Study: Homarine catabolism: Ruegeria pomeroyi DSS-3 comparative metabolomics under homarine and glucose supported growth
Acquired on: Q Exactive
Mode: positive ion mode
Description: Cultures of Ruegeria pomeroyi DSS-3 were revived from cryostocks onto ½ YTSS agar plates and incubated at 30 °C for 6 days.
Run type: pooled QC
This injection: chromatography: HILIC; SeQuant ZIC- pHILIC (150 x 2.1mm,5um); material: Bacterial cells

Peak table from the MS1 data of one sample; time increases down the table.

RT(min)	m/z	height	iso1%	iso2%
24.02	123.075	1.7e4	-	-
24.04	108.045	2.0e4	-	-
24.04	89.080	1.9e4	-	-
24.04	149.060	1.8e4	-	-
24.04	186.961	1.6e4	-	-
24.05	188.128	2.3e4	-	-
24.05	154.086	1.9e4	-	-
24.05	148.943	1.8e4	-	-
24.05	232.114	1.6e4	-	-
24.07	167.013	1.0e5	-	-
24.07	142.086	2.4e4	-	-
24.08	119.040	1.7e5	-	-
24.08	313.000	1.9e4	-	-
24.08	260.998	1.8e4	-	-
24.10	137.050	9.4e4	-	-
24.10	82.014	6.7e4	-	-
24.10	277.924	1.8e4	-	-
24.12	113.035	1.9e4	-	-
24.12	150.091	1.9e4	-	-
24.12	89.035	1.8e4	-	-
24.13	171.959	8.9e4	-	-
24.13	101.985	2.9e4	-	-
24.13	104.908	2.3e4	-	-
24.13	175.119	1.7e4	-	-
24.15	77.039	3.1e4	-	-
24.15	239.027	2.3e4	-	-
24.15	200.034	2.3e4	-	-
24.16	82.014	5.8e4	-	-
24.16	216.095	4.9e4	-	-
24.16	233.968	3.8e4	-	-
24.16	111.081	3.2e4	-	-
24.16	225.207	2.5e4	-	-
24.16	328.978	2.2e4	-	-
24.16	253.965	1.7e4	-	-
24.16	219.929	1.6e4	-	-
24.18	143.997	3.4e4	-	-
24.18	169.122	2.4e4	-	-
24.18	247.983	2.3e4	-	-
24.18	91.042	2.2e4	-	-
24.18	181.122	1.9e4	-	-
24.18	186.112	1.6e4	-	-
24.19	198.055	1.5e5	-	-
24.19	128.082	1.3e5	-	-
24.19	200.088	5.5e4	-	-
24.19	158.154	3.3e4	-	-
24.19	244.191	3.2e4	-	-
24.19	86.074	2.9e4	-	-
24.19	239.932	2.6e4	-	-
24.19	123.117	2.3e4	-	-
24.19	96.081	1.8e4	-	-
24.21	140.021	8.7e4	-	-
24.21	158.081	2.7e4	-	-
24.21	61.050	2.7e4	-	-
24.21	183.088	2.6e4	-	-
24.21	208.039	2.0e4	-	-
24.22	173.001	3.4e4	-	-
24.22	172.958	2.9e4	-	-
24.22	102.013	2.7e4	-	-
24.22	139.075	2.3e4	-	-
24.22	230.085	2.3e4	-	-
24.22	144.102	2.2e4	-	-
24.22	140.017	2.1e4	-	-
24.22	164.082	2.1e4	-	-
24.22	340.915	1.8e4	-	-
24.22	155.056	1.7e4	-	-
24.24	257.968	2.6e4	-	-
24.24	195.088	2.5e4	-	-
24.24	327.944	2.4e4	-	-
24.24	304.248	2.4e4	-	-
24.24	247.960	2.3e4	-	-
24.24	234.134	2.1e4	-	-
24.24	219.989	2.0e4	-	-
24.24	230.065	1.8e4	-	-
24.24	61.029	1.7e4	-	-
24.25	165.071	4.9e4	-	-
24.25	169.046	4.3e4	-	-
24.25	238.035	2.7e4	-	-
24.25	97.065	2.7e4	-	-
24.25	180.940	2.6e4	-	-
24.25	120.056	2.4e4	-	-
24.25	283.954	2.4e4	-	-
24.25	171.138	2.2e4	-	-
24.25	419.915	2.0e4	-	-
24.27	143.048	8.6e4	-	-
24.27	136.950	6.7e4	-	-
24.27	344.955	3.1e4	-	-
24.27	108.058	2.4e4	-	-
24.27	131.974	2.0e4	-	-
24.29	102.034	5.8e4	-	-
24.29	125.986	4.0e4	-	-
24.29	82.538	3.9e4	-	-
24.29	101.060	3.3e4	-	-
24.29	98.995	3.2e4	-	-
24.29	127.075	2.3e4	-	-
24.29	218.139	1.9e4	-	-
24.29	188.942	1.9e4	-	-
24.29	157.108	1.7e4	-	-
24.30	155.982	9.3e4	-	-
24.30	300.966	2.9e4	-	-
24.30	219.971	2.6e4	-	-
24.30	184.108	2.5e4	-	-
24.30	135.102	2.4e4	-	-
24.30	185.117	2.3e4	-	-
24.30	123.974	2.1e4	-	-
24.30	178.109	2.0e4	-	-
24.32	184.075	5.4e4	-	-
24.32	149.082	3.4e4	-	-
24.32	222.113	2.3e4	-	-
24.32	107.086	1.8e4	-	-
24.33	195.065	3.4e4	-	-
24.33	148.943	2.1e4	-	-
24.33	113.079	2.0e4	-	-
24.33	277.924	1.7e4	-	-
24.35	161.059	2.2e4	-	-
24.35	232.114	1.8e4	-	-
24.35	70.041	1.6e4	-	-
24.38	99.075	4.2e4	-	-
24.38	195.124	1.9e4	-	-
24.38	109.065	1.7e4	-	-
24.39	172.116	2.4e4	-	-
24.39	378.901	2.1e4	-	-
24.39	139.112	1.9e4	-	-
24.41	143.093	3.0e4	-	-
24.41	239.028	2.8e4	-	-
24.41	184.037	2.3e4	-	-
24.41	144.043	2.3e4	-	-
24.41	169.072	2.2e4	-	-
24.41	113.035	2.2e4	-	-
24.41	92.071	2.1e4	-	-
24.41	240.143	1.8e4	-	-
24.41	123.067	1.7e4	-	-
24.42	86.084	1.8e5	-	-
24.42	115.050	8.1e4	-	-
24.42	178.109	2.7e4	-	-
24.42	195.088	2.4e4	-	-
24.42	150.066	2.2e4	-	-
24.42	158.056	2.0e4	-	-
24.44	85.051	3.5e4	-	-
24.44	241.155	3.3e4	-	-
24.44	102.022	3.1e4	-	-
24.44	164.082	2.8e4	-	-
24.44	123.117	2.0e4	-	-
24.44	123.075	2.0e4	-	-
24.46	174.001	4.2e4	-	-
24.46	140.997	3.4e4	-	-
24.46	159.076	2.1e4	-	-
24.46	129.091	1.9e4	-	-
24.47	135.067	2.4e4	-	-
24.47	99.067	2.3e4	-	-
24.47	108.058	2.1e4	-	-
24.47	155.994	2.1e4	-	-
24.47	169.122	2.1e4	-	-
24.47	211.062	1.8e4	-	-
24.47	122.970	1.8e4	-	-
24.49	144.113	8.2e4	-	-
24.49	151.035	7.6e4	-	-
24.49	216.095	5.0e4	-	-
24.49	138.034	4.1e4	-	-
24.49	128.107	2.4e4	-	-
24.49	219.971	2.3e4	-	-
24.49	134.071	2.2e4	-	-
24.49	188.942	1.8e4	-	-
24.50	125.038	1.6e5	-	-
24.50	96.958	1.4e5	-	-
24.50	378.901	2.1e4	-	-
24.50	171.138	1.9e4	-	-
24.50	315.971	1.7e4	-	-
24.50	62.044	1.7e4	-	-
24.52	120.045	3.0e4	-	-
24.52	226.936	2.9e4	-	-
24.52	159.008	2.6e4	-	-
24.52	120.056	2.3e4	-	-
24.52	61.029	2.3e4	-	-
24.52	142.996	1.8e4	-	-
24.53	85.040	8.9e4	-	-
24.53	179.010	6.1e4	-	-
24.53	123.081	2.4e4	-	-
24.53	142.086	2.0e4	-	-
24.53	187.978	1.8e4	-	-
24.53	199.950	1.7e4	-	-
24.55	257.968	2.8e4	-	-
24.55	107.086	2.8e4	-	-
24.55	183.088	2.5e4	-	-
24.55	204.124	2.3e4	-	-
24.56	220.920	6.5e4	-	-
24.56	178.903	3.5e4	-	-
24.56	225.207	1.9e4	-	-
24.56	148.087	1.9e4	-	-
24.58	229.143	3.7e4	-	-
24.58	77.039	3.6e4	-	-
24.58	374.903	2.9e4	-	-
24.58	91.055	2.6e4	-	-
24.58	102.128	2.4e4	-	-
24.58	220.925	2.1e4	-	-
24.58	196.119	2.0e4	-	-
24.59	277.098	2.6e4	-	-
24.59	150.091	2.6e4	-	-
24.59	150.066	2.3e4	-	-
24.59	120.079	2.2e4	-	-
24.59	169.072	2.1e4	-	-
24.61	88.051	8.5e4	-	-
24.61	122.045	3.0e4	-	-
24.61	121.086	2.4e4	-	-
24.61	340.915	2.3e4	-	-
24.63	82.014	7.7e4	-	-
24.63	127.048	5.3e4	-	-
24.63	132.966	2.9e4	-	-
24.63	155.056	2.1e4	-	-
24.63	283.954	1.9e4	-	-
24.64	154.948	4.8e4	-	-
24.64	99.532	3.3e4	-	-
24.64	91.042	2.7e4	-	-
24.64	157.108	2.7e4	-	-
24.64	219.983	2.3e4	-	-
24.64	176.103	2.2e4	-	-
24.64	151.071	2.0e4	-	-
24.66	175.039	4.8e4	-	-
24.66	344.955	3.6e4	-	-
24.66	281.921	2.6e4	-	-
24.66	200.034	2.3e4	-	-
24.66	177.113	2.2e4	-	-
24.66	71.050	2.1e4	-	-
24.66	123.928	1.8e4	-	-
24.67	127.075	3.0e4	-	-
24.67	124.004	2.6e4	-	-
24.67	139.050	2.1e4	-	-
24.67	60.082	1.9e4	-	-
24.69	157.086	3.3e4	-	-
24.69	259.147	3.2e4	-	-
24.69	113.035	2.1e4	-	-
24.69	111.044	1.9e4	-	-
24.69	131.045	1.7e4	-	-
24.71	101.026	3.1e4	-	-
24.71	144.066	2.9e4	-	-
24.71	164.082	2.4e4	-	-
24.71	190.050	2.2e4	-	-
24.72	183.102	2.8e4	-	-
24.72	139.112	2.8e4	-	-
24.72	104.908	2.3e4	-	-
24.72	100.059	1.9e4	-	-
24.72	251.978	1.8e4	-	-
24.74	162.929	1.7e5	-	-
24.74	165.071	4.8e4	-	-
24.74	252.046	3.8e4	-	-
24.74	274.944	3.0e4	-	-
24.74	168.946	2.9e4	-	-
24.74	144.102	2.8e4	-	-
24.74	180.940	2.8e4	-	-
24.74	215.028	2.5e4	-	-
24.74	182.093	2.5e4	-	-
24.74	195.088	2.3e4	-	-
24.74	378.901	2.0e4	-	-
24.74	101.108	1.7e4	-	-
24.75	96.958	1.4e5	-	-
24.75	142.052	7.9e4	-	-
24.75	236.897	5.5e4	-	-
24.75	211.952	3.6e4	-	-
24.75	216.011	3.5e4	-	-
24.75	226.745	2.8e4	-	-
24.75	109.065	2.6e4	-	-
24.75	230.085	2.4e4	-	-
24.75	148.087	2.0e4	-	-
24.77	123.055	1.0e5	-	-
24.77	185.023	3.8e4	-	-
24.77	171.088	3.2e4	-	-
24.77	96.024	1.8e4	-	-
24.78	130.933	6.1e4	-	-
24.78	241.155	3.5e4	-	-
24.78	60.037	2.1e4	-	-
24.78	183.138	2.0e4	-	-
24.80	127.075	3.2e4	-	-
24.80	135.102	2.8e4	-	-
24.80	160.023	2.6e4	-	-
24.81	137.050	1.0e5	-	-
24.81	173.992	4.2e4	-	-
24.81	239.964	3.6e4	-	-
24.81	142.004	3.0e4	-	-
24.81	172.958	2.2e4	-	-
24.81	76.065	2.1e4	-	-
24.81	123.081	1.9e4	-	-
24.83	179.061	1.2e5	-	-
24.83	61.029	2.9e4	-	-
24.83	296.926	2.8e4	-	-
24.83	284.988	2.7e4	-	-
24.83	215.974	2.4e4	-	-
24.83	104.084	2.4e4	-	-
24.83	121.076	2.4e4	-	-
24.83	150.091	2.2e4	-	-
24.83	171.076	1.7e4	-	-
24.84	202.922	1.5e5	-	-
24.84	62.982	1.2e5	-	-
24.84	134.013	5.8e4	-	-
24.84	199.169	2.7e4	-	-
24.84	256.166	2.6e4	-	-
24.84	181.031	2.4e4	-	-
24.84	172.097	2.2e4	-	-
24.84	238.035	2.1e4	-	-
24.84	132.966	2.0e4	-	-
24.84	185.117	1.8e4	-	-
24.84	153.066	1.7e4	-	-
24.86	159.008	2.6e4	-	-
24.86	123.092	2.4e4	-	-
24.86	344.955	2.4e4	-	-
24.86	277.098	2.4e4	-	-
24.86	155.994	2.3e4	-	-
24.86	184.057	2.3e4	-	-
24.86	281.921	2.2e4	-	-
24.88	159.062	1.0e5	-	-
24.88	143.048	8.2e4	-	-
24.88	136.950	8.1e4	-	-
24.88	170.925	4.0e4	-	-
24.88	140.972	2.6e4	-	-
24.88	142.054	2.5e4	-	-
24.88	149.060	2.0e4	-	-
24.89	94.046	1.1e5	-	-
24.91	120.024	1.4e5	-	-
24.91	82.027	4.4e4	-	-
24.91	140.017	2.3e4	-	-
24.92	268.893	4.2e4	-	-
24.92	60.067	2.9e4	-	-
24.92	164.930	2.5e4	-	-
24.97	149.092	1.9e5	-	-
24.97	106.087	1.4e5	-	-
